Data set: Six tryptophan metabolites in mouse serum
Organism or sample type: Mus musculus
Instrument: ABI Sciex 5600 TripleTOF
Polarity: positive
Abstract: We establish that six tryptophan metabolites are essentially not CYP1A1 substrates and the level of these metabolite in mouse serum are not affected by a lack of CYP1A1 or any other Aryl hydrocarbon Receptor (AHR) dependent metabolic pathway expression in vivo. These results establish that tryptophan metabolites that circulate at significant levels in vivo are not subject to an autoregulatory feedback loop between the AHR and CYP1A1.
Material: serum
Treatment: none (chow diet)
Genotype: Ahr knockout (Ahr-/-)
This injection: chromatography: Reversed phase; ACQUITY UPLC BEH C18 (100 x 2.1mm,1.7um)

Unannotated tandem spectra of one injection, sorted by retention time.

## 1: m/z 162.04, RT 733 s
| m/z | rel. int. |
|---|---|
| 144.0595 | 84 |
| 116.0708 | 527 |
| 73.0278 | 999 |
| 70.0628 | 44 |

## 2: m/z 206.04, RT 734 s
| m/z | rel. int. |
|---|---|
| 160.0947 | 999 |

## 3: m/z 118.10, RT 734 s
| m/z | rel. int. |
|---|---|
| 100.9423 | 36 |
| 89.9371 | 182 |
| 76.9314 | 95 |
| 72.9353 | 572 |
| 71.9287 | 229 |
| 61.9261 | 47 |
| 59.9294 | 129 |
| 59.0723 | 320 |
| 58.0642 | 999 |
| 55.9343 | 154 |

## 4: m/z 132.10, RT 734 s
| m/z | rel. int. |
|---|---|
| 103.9576 | 568 |
| 90.9394 | 455 |
| 90.9036 | 858 |
| 89.9397 | 453 |
| 73.9387 | 831 |
| 72.9368 | 999 |
| 71.9300 | 338 |
| 62.9859 | 63 |
| 62.9279 | 700 |

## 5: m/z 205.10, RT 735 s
| m/z | rel. int. |
|---|---|
| 142.0647 | 351 |
| 128.0598 | 999 |
| 125.0602 | 329 |
| 115.0615 | 316 |
| 72.9394 | 377 |

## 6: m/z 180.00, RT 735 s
| m/z | rel. int. |
|---|---|
| 138.1235 | 112 |
| 137.0803 | 334 |
| 136.0787 | 999 |
| 134.1045 | 220 |
| 124.0770 | 318 |
| 122.0594 | 210 |
| 120.0838 | 417 |
| 108.0780 | 791 |
| 96.8950 | 281 |

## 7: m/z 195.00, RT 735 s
| m/z | rel. int. |
|---|---|
| 177.1291 | 299 |
| 177.0883 | 298 |
| 167.0895 | 290 |
| 167.0667 | 773 |
| 163.0751 | 716 |
| 149.1335 | 183 |
| 149.0577 | 456 |
| 135.1182 | 348 |
| 135.0756 | 999 |
| 123.0767 | 166 |
| 121.0975 | 329 |
| 121.0665 | 329 |
| 121.0234 | 493 |
| 107.0503 | 658 |
| 95.0868 | 291 |
| 95.0545 | 219 |
| 95.0465 | 328 |
| 93.0660 | 144 |
| 91.0514 | 214 |
| 81.0669 | 202 |
| 77.0392 | 656 |
| 65.0361 | 121 |
| 57.0668 | 339 |
| 55.0535 | 166 |

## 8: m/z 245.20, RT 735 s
| m/z | rel. int. |
|---|---|
| 227.1892 | 999 |
| 217.0396 | 366 |
| 215.1244 | 365 |
| 209.1633 | 240 |
| 198.1157 | 233 |
| 181.1788 | 223 |
| 178.1007 | 221 |
| 172.1199 | 218 |
| 170.0520 | 432 |
| 164.1485 | 531 |
| 158.1024 | 208 |
| 156.9776 | 467 |
| 155.8563 | 207 |
| 153.0233 | 205 |
| 143.0709 | 595 |
| 141.0009 | 197 |
| 135.0871 | 193 |
| 133.1005 | 621 |
| 131.0805 | 759 |
| 130.0828 | 378 |
| 129.0794 | 282 |
| 129.0657 | 659 |
| 113.0625 | 573 |
| 105.0622 | 680 |
| 81.0719 | 448 |
| 69.0650 | 517 |
| 56.9654 | 378 |
| 55.0561 | 553 |

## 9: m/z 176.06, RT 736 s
| m/z | rel. int. |
|---|---|
| 176.1581 | 666 |
| 176.1441 | 333 |
| 176.1010 | 999 |

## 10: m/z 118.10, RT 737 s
| m/z | rel. int. |
|---|---|
| 89.9443 | 24 |
| 89.9395 | 91 |
| 76.9325 | 100 |
| 72.9372 | 582 |
| 71.9310 | 217 |
| 61.9267 | 74 |
| 59.9318 | 118 |
| 59.0738 | 316 |
| 58.0647 | 999 |
| 56.9420 | 56 |
| 55.9340 | 166 |

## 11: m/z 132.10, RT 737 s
| m/z | rel. int. |
|---|---|
| 113.9556 | 293 |
| 103.9557 | 945 |
| 90.9379 | 393 |
| 90.9070 | 196 |
| 89.9369 | 65 |
| 73.9414 | 236 |
| 72.9321 | 616 |
| 71.9279 | 145 |
| 62.9270 | 999 |
| 61.9284 | 162 |

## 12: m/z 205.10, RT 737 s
| m/z | rel. int. |
|---|---|
| 158.9590 | 344 |
| 149.0235 | 999 |
| 145.1024 | 164 |
| 91.0508 | 911 |
| 56.9655 | 309 |

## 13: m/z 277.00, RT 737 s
| m/z | rel. int. |
|---|---|
| 259.1873 | 418 |
| 259.1689 | 204 |
| 259.1405 | 136 |
| 259.1290 | 999 |
| 235.1719 | 518 |
| 191.1437 | 58 |
| 191.1105 | 175 |
| 177.0867 | 281 |
| 161.1310 | 80 |
| 137.0566 | 469 |
| 136.0823 | 148 |
| 135.1198 | 98 |
| 121.1001 | 402 |
| 105.0731 | 87 |
| 93.0691 | 163 |
| 83.0900 | 115 |
| 81.0715 | 418 |
| 67.0614 | 35 |
| 67.0534 | 104 |
| 55.0535 | 31 |

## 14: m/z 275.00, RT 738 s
| m/z | rel. int. |
|---|---|
| 257.1736 | 999 |
| 239.1648 | 42 |
| 229.1435 | 93 |
| 199.1313 | 164 |
| 171.1408 | 85 |
| 171.1000 | 434 |
| 159.0818 | 35 |
| 153.0909 | 167 |
| 145.1052 | 47 |
| 135.0760 | 69 |
| 125.0949 | 272 |
| 97.0996 | 181 |
| 91.0548 | 45 |
| 83.0833 | 33 |
| 81.0719 | 48 |
| 79.0544 | 41 |
| 69.0699 | 36 |
| 55.0535 | 148 |

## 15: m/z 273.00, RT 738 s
| m/z | rel. int. |
|---|---|
| 255.1050 | 999 |
| 237.1828 | 115 |
| 231.0877 | 228 |
| 227.1159 | 282 |
| 213.0868 | 219 |
| 201.1211 | 106 |
| 193.1591 | 52 |
| 175.1479 | 99 |
| 171.1213 | 196 |
| 170.0998 | 195 |
| 164.8708 | 48 |
| 161.0678 | 95 |
| 145.1067 | 316 |
| 135.1108 | 131 |
| 133.1002 | 43 |
| 107.0866 | 77 |
| 100.0783 | 150 |
| 95.0868 | 201 |
| 91.0487 | 107 |
| 73.0320 | 96 |
| 67.0551 | 61 |
| 55.0524 | 28 |

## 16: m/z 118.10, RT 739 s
| m/z | rel. int. |
|---|---|
| 89.9400 | 70 |
| 76.9306 | 65 |
| 72.9365 | 228 |
| 71.9291 | 87 |
| 61.9292 | 27 |
| 59.9291 | 71 |
| 59.0725 | 304 |
| 58.0651 | 999 |
| 57.9354 | 35 |
| 55.9353 | 107 |

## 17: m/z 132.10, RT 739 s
| m/z | rel. int. |
|---|---|
| 103.9654 | 551 |
| 103.9518 | 184 |
| 72.9389 | 999 |
| 71.9269 | 420 |
| 62.9270 | 689 |

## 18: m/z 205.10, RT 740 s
| m/z | rel. int. |
|---|---|
| 205.0960 | 999 |
| 149.0249 | 852 |
| 144.0966 | 419 |
| 115.0501 | 374 |
| 93.0681 | 168 |

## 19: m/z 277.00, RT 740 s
| m/z | rel. int. |
|---|---|
| 262.1644 | 447 |
| 259.1765 | 999 |
| 259.1266 | 666 |
| 213.1711 | 403 |
| 206.1242 | 891 |
| 157.0958 | 173 |
| 141.0695 | 328 |
| 136.0765 | 161 |
| 123.0786 | 229 |
| 120.0799 | 76 |
| 109.0979 | 216 |
| 107.0844 | 214 |
| 105.0644 | 141 |
| 81.0689 | 124 |
| 67.0557 | 169 |
| 55.0509 | 102 |

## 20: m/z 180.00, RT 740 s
| m/z | rel. int. |
|---|---|
| 178.0750 | 778 |
| 165.0690 | 999 |
| 138.1252 | 811 |
| 136.0773 | 113 |
| 108.0771 | 303 |
| 96.0863 | 286 |
| 79.0563 | 259 |
| 73.0296 | 249 |

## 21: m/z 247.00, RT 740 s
| m/z | rel. int. |
|---|---|
| 239.1777 | 606 |
| 229.1460 | 569 |
| 227.1803 | 567 |
| 215.0362 | 378 |
| 197.1328 | 568 |
| 185.0096 | 487 |
| 183.1205 | 387 |
| 172.1277 | 413 |
| 171.1146 | 693 |
| 159.1182 | 383 |
| 157.9852 | 450 |
| 157.0975 | 448 |
| 155.0859 | 463 |
| 147.1168 | 399 |
| 145.1021 | 603 |
| 144.0914 | 344 |
| 143.0847 | 486 |
| 142.0781 | 443 |
| 133.1028 | 538 |
| 131.0846 | 901 |
| 130.0770 | 408 |
| 129.0707 | 693 |
| 126.9667 | 355 |
| 119.0859 | 662 |
| 117.0714 | 395 |
| 105.0698 | 399 |
| 98.9614 | 999 |
| 95.0867 | 349 |

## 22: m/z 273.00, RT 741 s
| m/z | rel. int. |
|---|---|
| 255.2151 | 372 |
| 255.1835 | 149 |
| 255.1767 | 372 |
| 228.1955 | 282 |
| 227.1753 | 140 |
| 217.1173 | 137 |
| 213.1673 | 408 |
| 185.1311 | 317 |
| 185.0984 | 127 |
| 173.1314 | 491 |
| 172.1245 | 886 |
| 171.1165 | 183 |
| 169.1034 | 303 |
| 159.1178 | 412 |
| 146.0536 | 225 |
| 145.1022 | 999 |
| 143.0861 | 307 |
| 133.1002 | 269 |
| 128.0561 | 422 |
| 123.0793 | 78 |
| 121.0633 | 103 |
| 120.0845 | 153 |
| 119.0841 | 305 |
| 117.0650 | 202 |
| 109.0983 | 146 |
| 105.0774 | 239 |
| 91.0525 | 245 |
| 73.0242 | 80 |

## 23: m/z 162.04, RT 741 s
| m/z | rel. int. |
|---|---|
| 134.0702 | 72 |
| 116.0696 | 556 |
| 73.0275 | 999 |
| 70.0625 | 169 |

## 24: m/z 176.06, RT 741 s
| m/z | rel. int. |
|---|---|
| 174.0456 | 999 |

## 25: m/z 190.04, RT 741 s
| m/z | rel. int. |
|---|---|
| 117.0849 | 999 |

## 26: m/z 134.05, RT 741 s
| m/z | rel. int. |
|---|---|
| 73.0294 | 999 |

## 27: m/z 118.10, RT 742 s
| m/z | rel. int. |
|---|---|
| 89.9405 | 160 |
| 76.9319 | 27 |
| 72.9369 | 123 |
| 71.9272 | 94 |
| 59.9282 | 72 |
| 59.0726 | 325 |
| 58.0643 | 999 |
| 55.9345 | 79 |

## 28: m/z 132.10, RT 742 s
| m/z | rel. int. |
|---|---|
| 77.0374 | 663 |
| 73.9384 | 217 |
| 72.9405 | 215 |
| 72.9272 | 645 |
| 62.9367 | 599 |
| 62.9306 | 999 |

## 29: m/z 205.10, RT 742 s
| m/z | rel. int. |
|---|---|
| 159.1104 | 206 |
| 149.0247 | 999 |
| 147.0739 | 397 |
| 131.0854 | 94 |
| 117.0704 | 89 |
| 115.0555 | 88 |
| 79.0532 | 145 |

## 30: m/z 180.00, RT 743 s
| m/z | rel. int. |
|---|---|
| 152.0584 | 999 |
